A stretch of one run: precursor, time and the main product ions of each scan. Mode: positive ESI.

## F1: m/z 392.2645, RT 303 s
97.040 238
98.960 410
101.040 119
109.072 80
111.062 148
112.996 290
115.031 153
121.086 55
123.065 266
127.085 60
137.085 144
139.167 74
141.085 56
149.013 231
150.062 139
153.144 99
157.044 131
159.058 72
169.046 56
171.169 63
177.133 66
181.143 81
279.140 165
280.158 184
289.190 66
290.246 157
293.209 82
295.289 298
311.270 233
318.268 261
329.178 999
332.306 81
347.209 144
360.237 49
374.357 441
375.434 100

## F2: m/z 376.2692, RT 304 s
97.033 178
115.108 204
123.056 225
125.883 169
137.094 210
140.086 169
142.138 155
154.040 186
155.139 408
179.104 226
184.112 169
194.905 213
196.109 221
197.057 261
205.038 150
227.121 211
255.142 347
256.236 999
274.218 293
279.194 187
280.206 767
281.136 150
285.222 186
289.210 220
296.275 483
313.332 177
314.201 838
320.328 260
324.285 153
331.201 202
332.215 687
333.145 199
334.940 229
342.309 438
359.259 914
360.140 448

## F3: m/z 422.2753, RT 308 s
95.063 47
97.057 105
99.018 146
100.989 53
109.117 46
110.993 190
113.047 441
115.106 86
121.081 60
122.991 300
125.028 140
126.993 193
131.088 66
139.059 81
145.055 55
151.134 55
153.048 78
157.091 75
165.109 50
167.080 72
169.073 50
171.103 97
207.228 54
211.150 75
251.281 70
301.123 59
325.256 751
341.228 178
348.282 293
359.246 489
376.302 51
377.270 121
378.288 61
390.351 57
404.292 999
405.354 156

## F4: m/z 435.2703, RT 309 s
123.120 71
137.051 70
139.057 110
157.128 59
165.179 91
189.046 82
209.030 59
210.981 194
213.052 160
215.139 93
221.202 82
229.096 122
231.273 88
269.223 83
309.157 59
315.310 187
321.113 99
323.029 226
333.161 60
347.339 117
351.328 638
354.359 107
361.339 149
371.280 88
372.321 629
373.366 82
377.368 255
379.354 81
389.333 999
390.359 535
400.293 98
401.370 92
403.370 133
417.326 647
418.167 265
430.429 76

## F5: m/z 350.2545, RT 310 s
148.835 148
204.006 169
244.170 143
292.203 999
294.827 150
312.759 145

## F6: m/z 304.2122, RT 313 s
69.096 55
113.057 60
123.153 51
125.098 46
139.080 122
141.128 130
151.157 37
153.171 40
159.142 55
165.168 54
169.125 125
179.048 81
181.069 44
182.142 52
185.044 220
188.242 69
206.131 90
208.189 88
211.102 43
212.234 61
218.208 50
223.271 69
227.135 89
228.246 52
230.198 38
231.159 113
241.208 317
258.220 204
259.201 608
267.991 71
269.222 271
272.185 51
276.281 95
286.292 306
287.252 999
289.199 71

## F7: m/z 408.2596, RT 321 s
97.121 199
99.068 164
101.061 84
111.014 152
112.997 122
115.010 75
121.104 64
123.073 348
137.068 163
139.074 60
141.151 113
153.044 123
155.196 69
156.851 166
173.171 75
179.126 96
213.135 70
215.211 70
227.085 79
235.152 71
271.179 91
278.253 106
306.288 98
308.290 129
311.303 78
320.140 77
329.382 90
334.312 187
335.274 60
345.169 933
348.342 110
350.319 86
363.324 365
376.276 61
390.326 999
391.443 302

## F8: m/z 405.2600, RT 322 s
123.106 115
141.035 86
151.079 71
153.098 114
155.144 95
189.184 90
197.082 156
213.130 92
224.202 113
261.185 92
271.211 92
278.231 87
287.302 83
289.890 102
292.215 197
292.915 81
304.253 691
305.344 177
313.298 135
319.224 182
322.371 128
326.283 72
329.409 125
341.314 93
342.306 356
345.166 260
347.294 619
359.293 89
360.317 412
361.228 161
363.267 79
364.276 71
369.136 120
379.252 72
387.272 999
388.298 397

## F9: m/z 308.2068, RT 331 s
69.034 50
79.099 50
99.084 284
100.951 49
108.077 93
121.853 43
124.129 42
154.104 61
155.078 194
180.050 74
181.117 77
189.051 51
192.105 41
193.072 45
197.124 41
202.209 57
205.183 121
206.106 60
207.153 48
208.177 42
210.169 42
220.170 89
232.117 147
234.239 47
235.282 175
247.259 44
248.168 66
263.235 150
267.078 63
272.195 58
273.186 83
276.202 103
278.337 66
280.334 114
290.191 999
291.193 434

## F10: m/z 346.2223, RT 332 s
97.065 86
113.105 96
123.128 130
126.985 108
128.015 39
137.070 172
139.053 64
147.065 47
149.122 64
151.138 51
153.116 71
154.936 132
183.157 87
193.114 65
195.235 84
197.165 54
202.172 44
211.208 180
216.202 455
237.183 65
241.167 77
244.204 91
257.281 40
264.167 44
265.216 198
266.228 57
272.227 99
283.233 999
286.356 204
299.326 55
301.303 529
314.175 41
318.279 182
319.108 49
328.324 475
329.327 851

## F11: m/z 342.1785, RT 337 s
97.052 96
123.107 35
125.072 64
140.033 105
141.106 55
150.165 67
171.090 39
183.146 35
193.125 91
212.113 42
219.165 54
221.054 54
224.265 80
225.263 40
226.285 44
228.248 43
236.271 87
238.171 34
239.303 89
254.180 97
257.177 43
258.141 141
261.292 115
263.081 47
265.316 58
267.243 72
268.285 61
269.163 40
279.163 273
282.279 67
285.284 37
296.313 46
297.160 999
310.274 150
324.221 572
325.276 459

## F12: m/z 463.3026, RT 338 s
99.004 80
130.128 81
171.178 321
181.136 99
184.127 78
197.108 117
211.108 108
239.223 136
255.176 104
260.161 94
285.229 160
304.877 93
313.184 102
315.308 77
326.363 80
327.165 129
343.105 75
361.273 75
369.220 225
375.252 118
380.272 77
384.370 170
386.328 89
389.169 163
400.437 208
403.371 88
404.337 79
405.378 766
418.319 575
419.318 75
421.211 170
427.517 115
431.192 262
445.366 999
446.236 878
453.517 91

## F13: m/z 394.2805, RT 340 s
97.057 139
99.086 269
101.091 72
111.088 51
113.077 81
115.053 144
121.112 73
123.061 101
125.090 176
137.093 63
139.113 159
141.084 165
143.169 45
155.066 51
157.087 82
161.140 34
165.106 48
171.089 46
179.158 71
197.204 35
221.071 49
273.181 39
278.331 58
292.292 246
293.291 34
297.270 207
318.229 545
320.348 77
321.316 50
331.265 284
346.394 51
349.283 425
359.366 42
362.297 50
376.299 999
377.300 247

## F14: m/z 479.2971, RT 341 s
137.174 141
160.061 116
161.159 84
173.103 76
179.159 106
181.132 69
197.183 63
273.250 136
306.287 67
310.321 114
329.313 68
347.403 83
349.247 161
355.210 111
360.317 86
371.456 90
382.425 195
384.763 183
385.419 189
391.280 98
392.376 647
403.435 260
405.283 105
416.287 356
419.363 207
420.310 136
421.289 640
433.322 121
435.231 102
437.216 77
443.319 122
447.449 80
461.365 999
462.458 79
471.193 145
473.138 116

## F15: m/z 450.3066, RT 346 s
95.043 159
113.069 115
115.057 127
123.044 335
124.992 124
139.053 171
147.107 116
157.072 124
169.138 128
181.064 235
183.127 99
193.086 133
197.112 109
219.189 171
235.138 188
297.203 99
311.255 166
318.307 213
319.334 133
333.219 110
353.379 166
356.229 116
360.339 115
369.354 518
372.198 271
374.237 139
376.283 116
387.274 798
390.253 196
391.387 115
392.289 979
404.025 178
405.316 999
418.331 110
432.335 879
433.420 484

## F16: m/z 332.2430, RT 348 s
99.967 365
105.017 295
113.060 999
123.116 742
151.113 344
188.079 471
257.718 318
276.056 700
286.334 262

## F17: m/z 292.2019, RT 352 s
125.115 32
190.113 21
191.134 29
207.266 70
209.157 999
216.211 26
218.246 103
229.202 23
247.292 84
260.197 45
274.266 537
275.279 95

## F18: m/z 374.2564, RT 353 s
95.013 48
97.083 36
112.930 220
123.043 90
141.134 54
146.024 999
167.154 40
167.855 34
169.076 41
193.099 36
196.081 37
211.174 67
225.152 44
226.081 35
227.133 48
239.005 55
253.109 47
254.129 44
258.238 35
269.166 51
276.003 51
283.202 47
289.205 56
290.312 46
291.168 298
292.209 106
293.277 129
300.214 104
302.260 39
311.198 430
314.171 126
318.261 39
329.207 298
339.311 64
356.209 456
357.222 315

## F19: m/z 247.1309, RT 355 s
111.135 40
113.063 27
114.947 34
121.108 20
123.052 22
124.108 40
125.086 92
131.004 145
135.100 121
147.111 33
149.028 265
151.057 121
163.152 27
171.126 25
173.175 73
175.148 70
177.155 71
187.171 207
189.123 454
191.131 212
201.075 283
203.211 221
205.174 346
215.185 31
217.156 121
219.206 716
219.932 20
229.134 999
230.064 53

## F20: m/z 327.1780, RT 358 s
123.003 268
137.019 282
139.062 105
163.160 117
164.143 76
165.154 94
167.060 63
169.172 92
171.173 85
175.019 114
177.104 696
179.133 198
181.223 131
195.074 444
197.113 316
209.200 83
211.128 366
213.179 101
215.231 66
221.237 196
225.210 95
235.198 493
237.186 74
239.189 410
251.023 999
253.183 774
265.334 77
267.242 329
269.247 200
271.188 300
281.319 117
282.352 159
290.714 78
295.315 209
299.272 96
309.220 863

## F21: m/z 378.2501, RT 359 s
262.119 23
277.155 51
292.202 407
304.202 28
332.233 82
360.228 999

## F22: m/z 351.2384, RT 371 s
101.062 29
122.912 75
125.092 32
140.087 25
157.199 33
159.201 21
176.914 34
179.117 34
209.029 26
219.190 35
233.149 66
235.160 43
236.098 24
238.085 23
239.058 43
244.298 24
245.015 29
250.070 44
261.058 39
263.119 115
264.181 22
265.126 34
266.261 22
269.173 57
277.245 79
291.169 94
293.250 117
294.136 35
305.142 46
306.289 165
309.266 54
319.267 34
333.252 526
334.199 999

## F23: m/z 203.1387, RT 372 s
72.988 23
74.007 999
112.065 191
113.134 75
119.009 24
123.089 73
124.025 24
133.082 91
135.038 24
140.117 319
145.080 83
155.084 922
157.137 49
161.193 69
162.145 37
170.166 195
171.132 37
175.168 195
185.180 246

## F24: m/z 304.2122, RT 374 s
99.094 58
111.036 47
113.098 105
123.167 78
125.002 113
126.973 86
137.066 86
139.120 88
141.097 140
165.103 51
167.026 44
169.089 149
185.145 227
191.218 51
211.092 999
213.118 52
219.188 123
223.169 59
230.128 44
233.062 84
237.171 309
241.163 78
244.205 58
245.151 76
248.137 66
251.171 311
258.183 76
259.100 80
260.066 59
261.199 72
268.162 48
269.208 376
272.226 73
276.015 84
286.199 954
287.128 871

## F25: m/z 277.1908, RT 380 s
99.134 25
112.993 20
123.053 48
125.032 25
146.136 37
148.984 75
153.028 21
155.079 30
161.072 32
163.137 27
165.090 38
175.018 51
177.031 29
179.099 25
181.123 80
193.108 22
199.202 31
203.136 164
204.978 115
207.018 26
214.992 56
217.152 154
219.197 82
221.191 64
231.181 132
232.230 23
233.214 31
235.111 116
241.142 74
245.100 106
249.230 47
259.145 999
260.141 46

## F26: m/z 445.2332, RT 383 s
123.000 75
177.194 28
181.163 26
197.123 81
211.135 29
225.265 35
239.091 128
241.226 54
253.209 110
255.137 135
257.251 28
269.045 105
283.224 30
297.207 44
313.292 141
315.372 36
325.263 39
327.307 50
329.208 246
335.362 37
341.038 36
343.160 30
344.095 32
353.318 73
357.315 31
371.396 116
382.391 68
385.351 166
387.191 140
400.335 59
401.217 34
411.323 77
413.343 83
427.234 269
429.053 999
437.020 42

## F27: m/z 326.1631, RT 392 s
127.012 59
138.102 51
141.054 63
144.152 56
149.115 43
168.156 84
170.013 69
179.186 122
182.155 124
183.179 57
197.165 44
209.240 46
219.121 184
227.116 44
234.181 58
237.203 48
243.112 832
244.027 79
251.133 98
252.260 208
256.285 47
262.225 43
263.290 69
265.266 71
266.290 154
267.305 207
268.317 183
281.242 959
284.116 98
290.307 194
291.335 129
294.335 85
298.305 83
307.365 81
308.292 999
309.233 356

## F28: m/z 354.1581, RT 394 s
103.094 157
121.056 57
140.136 41
141.078 63
142.164 29
175.154 154
181.086 48
183.181 38
187.165 26
222.228 153
226.210 186
250.187 35
256.248 40
257.245 32
267.156 63
269.140 37
270.218 51
272.326 43
273.256 32
276.307 27
279.224 39
280.188 127
283.163 27
291.347 146
292.248 59
294.285 149
298.197 54
302.296 28
308.267 85
309.099 112
310.200 26
320.329 35
322.282 110
336.202 999
337.184 155
339.820 33

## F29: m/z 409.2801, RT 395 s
123.117 122
260.152 146
261.156 196
292.202 999
293.205 277
333.236 110
336.217 182
361.233 169
362.239 436
364.118 219
364.253 71
392.251 224

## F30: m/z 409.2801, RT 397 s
292.208 50
293.200 117
333.288 39
364.291 97
391.376 63
392.304 999

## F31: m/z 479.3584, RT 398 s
132.166 27
277.234 47
292.233 156
293.306 21
348.419 26
357.209 28
359.260 23
361.333 29
371.683 22
378.256 45
385.158 44
390.212 23
392.228 999
393.770 58
402.439 52
403.312 84
406.494 23
407.389 20
416.389 82
419.157 51
421.392 97
434.356 282
435.135 46
444.452 112
445.268 28
447.419 27
451.331 23
461.405 212
462.365 968
463.299 67
464.941 43

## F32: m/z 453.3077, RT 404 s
260.152 67
292.202 205
332.233 64
360.228 37
361.236 150
372.228 134
374.244 41
408.249 999

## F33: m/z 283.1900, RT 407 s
109.101 157
111.080 44
113.060 29
119.049 999
123.081 23
129.054 36
137.059 48
137.096 106
155.107 167
163.114 31
167.109 25
181.097 86
196.970 24
219.174 237
225.146 30
227.075 61
229.158 87
237.185 369
247.169 557
255.140 45
265.180 622
265.213 47
283.188 638

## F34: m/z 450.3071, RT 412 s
97.020 108
109.101 90
123.047 148
137.043 56
181.174 102
191.235 83
213.161 97
255.245 97
292.302 150
294.309 52
301.226 72
312.370 53
318.339 53
331.369 87
338.096 63
341.391 68
345.290 64
353.664 69
366.192 107
369.372 615
373.381 60
374.272 107
376.840 56
387.289 999
388.429 78
389.381 56
390.416 153
391.303 107
392.392 290
393.366 126
405.327 456
419.421 67
432.300 560
433.363 653
434.372 106
435.388 97

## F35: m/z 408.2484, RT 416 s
292.252 999
306.267 24
308.257 48
332.279 263
360.321 110
361.384 38
362.348 110
363.292 287
373.321 67
390.385 93
391.339 280

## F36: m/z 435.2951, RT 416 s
288.171 125
372.228 999
390.275 284

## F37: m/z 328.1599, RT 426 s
119.072 74
123.053 116
154.095 60
155.158 97
167.188 64
179.149 107
183.108 81
185.196 90
188.085 112
207.170 76
213.031 76
214.129 78
227.094 76
240.184 111
244.066 215
245.146 885
247.248 73
251.154 115
252.050 368
253.139 477
254.238 375
265.306 349
267.130 68
268.204 125
270.206 163
282.193 185
283.313 581
287.176 80
291.327 110
292.360 135
293.227 577
296.317 151
300.367 69
310.210 999
311.313 750
313.232 61

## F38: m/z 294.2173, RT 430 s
97.080 29
109.103 45
123.163 40
137.990 20
149.087 101
150.162 24
177.149 29
179.097 50
179.779 23
181.105 24
182.135 48
192.144 33
196.198 28
206.142 79
207.101 39
209.060 51
219.215 44
220.242 93
231.221 34
234.138 114
236.233 107
237.051 122
238.250 88
247.201 21
248.128 32
249.149 30
252.172 85
258.260 222
259.262 94
262.256 114
263.283 52
266.291 74
276.231 999
277.186 332

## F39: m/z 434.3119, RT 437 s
123.038 21
281.155 20
283.143 39
292.203 74
322.004 23
323.065 21
325.081 21
350.366 20
370.233 28
371.299 46
374.360 31
376.336 421
388.188 470
389.265 999
392.233 106
406.424 24
415.717 23
416.350 131
417.417 30

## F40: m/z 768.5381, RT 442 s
349.279 157
376.317 370
393.406 999
398.380 177
415.781 112
459.941 141
478.994 86
484.396 218
491.529 217
507.126 164
556.896 66
610.753 96
617.458 100
624.958 142
627.566 76
635.465 177
642.224 112
648.286 69
649.154 99
650.471 211
654.360 181
664.569 221
667.543 91
670.133 184
672.359 64
675.464 131
690.297 274
707.463 151
709.742 168
710.874 262
727.392 147
731.391 54
732.368 390
733.558 147
750.566 171
751.456 804

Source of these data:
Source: Homo sapiens
Mass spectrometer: LTQ Orbitrap Velos
Study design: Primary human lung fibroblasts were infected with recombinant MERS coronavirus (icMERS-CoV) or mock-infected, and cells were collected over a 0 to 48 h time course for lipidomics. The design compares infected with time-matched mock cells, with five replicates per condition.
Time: 0 h
Method: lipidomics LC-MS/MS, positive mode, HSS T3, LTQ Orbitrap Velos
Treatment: mock infection (no virus)
Material: primary lung fibroblasts
Project: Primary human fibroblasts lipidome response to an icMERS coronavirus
